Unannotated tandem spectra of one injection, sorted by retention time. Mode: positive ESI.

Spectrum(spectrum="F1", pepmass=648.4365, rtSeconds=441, productMz=np.array([337.1045,648.4409,338.1086]), intensity=np.array([999,244,104]))

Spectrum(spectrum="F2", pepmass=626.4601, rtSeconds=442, productMz=np.array([623.0314,624.0349,117.0879,175.1304,137.1053,233.1738,541.0153,166.1271,87.0388,115.0727,108.0844,99.0755,287.9465,291.2143]), intensity=np.array([999,313,133,125,74,68,67,61,55,51,50,46,44,44]))

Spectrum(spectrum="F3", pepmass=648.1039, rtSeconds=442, productMz=np.array([337.1044,648.1090,338.1083,117.0868]), intensity=np.array([999,566,140,48]))

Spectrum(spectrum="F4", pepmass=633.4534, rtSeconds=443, productMz=np.array([117.0884,108.0822,137.1040,215.1459,175.1323,505.3296,195.1481,233.1708,87.0396,244.1691,186.1215,195.8039,447.2894,349.2589,253.8439,166.1251,157.1214,115.0711,99.0771,563.3818,427.2987,293.2093,302.2101,621.4284,262.1905,273.1854,283.2624,331.2175,332.2310,337.2417,234.8311,448.2966,81.0266,614.4706,390.2504,631.5447]), intensity=np.array([999,917,545,529,418,409,394,374,352,350,310,280,258,222,214,205,189,173,169,164,140,136,129,129,118,118,111,109,109,107,104,102,96,93,91,91]))

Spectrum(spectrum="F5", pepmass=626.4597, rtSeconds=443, productMz=np.array([623.0314,624.0365,175.1307,117.0886,137.1036,233.1749,166.1264,115.0720,108.0819,245.9353,99.0762,87.0398,559.0178,243.9421,541.0084]), intensity=np.array([999,227,179,144,109,93,73,73,64,59,54,51,46,41,41]))

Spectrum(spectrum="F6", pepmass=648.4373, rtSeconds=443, productMz=np.array([337.1034,648.4374,338.1064,247.0460]), intensity=np.array([999,798,139,67]))

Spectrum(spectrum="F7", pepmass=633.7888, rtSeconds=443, productMz=np.array([117.0872,108.0817,233.1739,137.1031,215.1500,166.1271,175.1327,389.2506,195.1493,87.0384,244.1671,186.1200,447.2921,81.0264,291.2161,253.8438,115.0708,279.1964,99.0766,505.3274,273.1888,621.4210,195.8037,157.1200,331.2311,177.1218,157.0850,158.1237,206.1386,427.2993,563.3799,585.4050,259.8480,283.2645,146.1131,264.1824]), intensity=np.array([999,830,571,537,527,420,374,285,278,247,225,223,175,172,168,167,161,158,150,144,138,134,133,127,127,125,108,103,101,100,100,96,95,91,89,88]))

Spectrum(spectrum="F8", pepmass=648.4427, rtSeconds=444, productMz=np.array([337.1056,648.4412,338.1118,175.1319]), intensity=np.array([999,661,88,58]))

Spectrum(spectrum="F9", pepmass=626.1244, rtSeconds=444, productMz=np.array([623.0311,624.0323,117.0878,622.0294,108.0817,137.1023,233.1737,175.1314,540.0044,541.0085,247.9313]), intensity=np.array([999,170,156,139,81,79,79,76,74,72,47]))

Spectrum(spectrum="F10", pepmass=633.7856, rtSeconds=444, productMz=np.array([117.0873,108.0820,137.1050,175.1311,186.1203,166.1245,157.1202,233.1759,215.1493,447.2882,195.8029,195.1479,505.3428,389.2510,81.0266,87.0402,621.4146,244.1658,206.1400,273.1894,253.8447,99.0766,118.0911,291.2165,563.3781,224.1716,234.8321,196.1378,429.2788,322.2187,101.0918,235.1656,204.1541,135.0964,293.2045,177.1148]), intensity=np.array([999,705,596,553,521,493,486,461,409,390,320,308,298,278,274,262,256,242,239,239,222,217,197,177,163,153,153,138,131,128,126,126,118,114,111,109]))

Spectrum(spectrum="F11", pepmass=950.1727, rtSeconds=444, productMz=np.array([273.1844,244.1651,795.5455,117.0876,621.4184,331.2306,186.1228,302.2087,737.5027,175.1294,505.3358,99.0761,447.2997,911.6289,853.5936,215.1432,679.4556,738.4997,389.2553,796.5558,360.2471,563.3906,159.1363,912.6434,418.2933,680.4635,206.1386,87.0379,157.1179,793.5339,564.3854,115.0712,418.7978,854.5860,351.2443,448.3026]), intensity=np.array([999,990,968,857,845,788,734,732,732,708,644,597,573,566,559,516,480,452,412,355,346,331,315,296,294,291,286,268,263,225,208,204,194,187,178,170]))

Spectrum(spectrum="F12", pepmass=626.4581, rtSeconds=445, productMz=np.array([623.0310,624.0349,117.0879,166.1266,233.1782,108.0809,175.1310,541.0073,99.0745,137.1043,291.2136,87.0403,478.9960,115.0700,247.9344]), intensity=np.array([999,348,206,119,99,98,97,87,73,56,52,51,48,47,42]))

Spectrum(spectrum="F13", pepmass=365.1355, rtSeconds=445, productMz=np.array([365.1356,243.0976,293.1379,149.0200,303.1150,317.1644,241.0316,291.1488,239.1219,267.0950,272.0260,282.1712,218.8687,207.0166,251.1244,363.2503]), intensity=np.array([999,16,13,12,12,11,10,9,8,8,8,8,8,7,7,7]))

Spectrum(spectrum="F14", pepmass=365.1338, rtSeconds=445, productMz=np.array([365.1365,324.3505,329.8298,98.9858,235.0940]), intensity=np.array([999,7,7,7,6]))

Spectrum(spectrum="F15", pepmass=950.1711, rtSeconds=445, productMz=np.array([737.4990,795.5403,273.1861,621.4203,679.4644,563.3776,302.2082,389.2679,505.3405,117.0871,447.2994,244.1687,853.5798,911.6192,175.1323,854.5891,99.0767,159.1358,360.2476,738.5054,331.2248,186.1243,680.4666,157.1222,796.5426,912.6339,233.1720,215.1443,331.7344,564.3839,115.0690,622.4271,274.1937,561.3593,313.1979,291.2132]), intensity=np.array([999,933,880,860,671,668,637,603,581,576,564,552,520,518,469,469,462,433,423,370,365,360,352,333,294,277,275,267,245,241,226,209,199,187,182,170]))

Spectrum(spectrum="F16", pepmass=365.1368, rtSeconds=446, productMz=np.array([365.1369,243.0981,347.1692,307.1128,314.9276,239.1301,234.1650,256.8634]), intensity=np.array([999,15,6,6,6,5,5,5]))

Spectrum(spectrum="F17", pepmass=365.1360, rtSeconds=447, productMz=np.array([365.1362,243.0956,336.9004,363.2101,141.0491,177.0969,178.9866]), intensity=np.array([999,17,7,6,5,5,5]))

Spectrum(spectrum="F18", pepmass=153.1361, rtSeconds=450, productMz=np.array([153.1366,125.1080,119.0367,113.9615,134.0690,135.0894,137.1036]), intensity=np.array([999,28,17,17,17,13,11]))

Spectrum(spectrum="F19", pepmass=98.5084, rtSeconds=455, productMz=np.array([86.9992,96.0060,90.9418,87.9981,88.9471,97.0063]), intensity=np.array([999,793,282,132,64,64]))

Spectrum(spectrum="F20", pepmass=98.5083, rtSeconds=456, productMz=np.array([86.9998,96.0046,97.0079,88.0200,90.9449,77.9966]), intensity=np.array([999,421,159,91,68,65]))

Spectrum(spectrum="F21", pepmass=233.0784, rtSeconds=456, productMz=np.array([233.0800,197.0042,167.9479,209.0614,162.9730,208.9545,191.9122,218.0836,150.9302,168.9204,192.9689,152.0645,210.9901,113.9595,178.9302,90.9435,137.0127,178.9965,211.9363,204.0178,211.0234,133.9700,168.9379,215.0208,215.0873,105.0314,191.9323,199.9259,172.8589,164.9850,187.9253,102.9646]), intensity=np.array([999,137,121,116,89,89,87,87,71,71,66,64,62,59,59,57,57,57,57,52,52,50,50,50,50,48,48,48,46,43,43,41]))

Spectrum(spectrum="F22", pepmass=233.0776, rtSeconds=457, productMz=np.array([233.0791,105.0310,215.0186,208.9446,209.0632,218.0704,195.0143,124.9890,186.9499,91.0510,226.9548,163.0306,168.9095,214.9331,225.8906,113.9606,185.9960,226.9032,192.9810,81.0301,131.9704,169.9433,211.9265,164.9791,198.0126,191.9512,212.0375]), intensity=np.array([999,137,121,107,105,95,77,65,65,63,63,60,60,58,58,56,56,56,53,51,51,51,51,49,46,39,39]))

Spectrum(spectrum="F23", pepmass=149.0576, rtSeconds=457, productMz=np.array([149.0569,105.0312,115.9596,141.9563,125.9566,142.9909,122.0149,137.9850,89.9324,129.9509]), intensity=np.array([999,329,69,69,64,62,53,51,46,46]))

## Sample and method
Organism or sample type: Homo sapiens
Mass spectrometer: maXis
Material: skin
Clinical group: healthy
Title: DrugMetabolism
MassIVE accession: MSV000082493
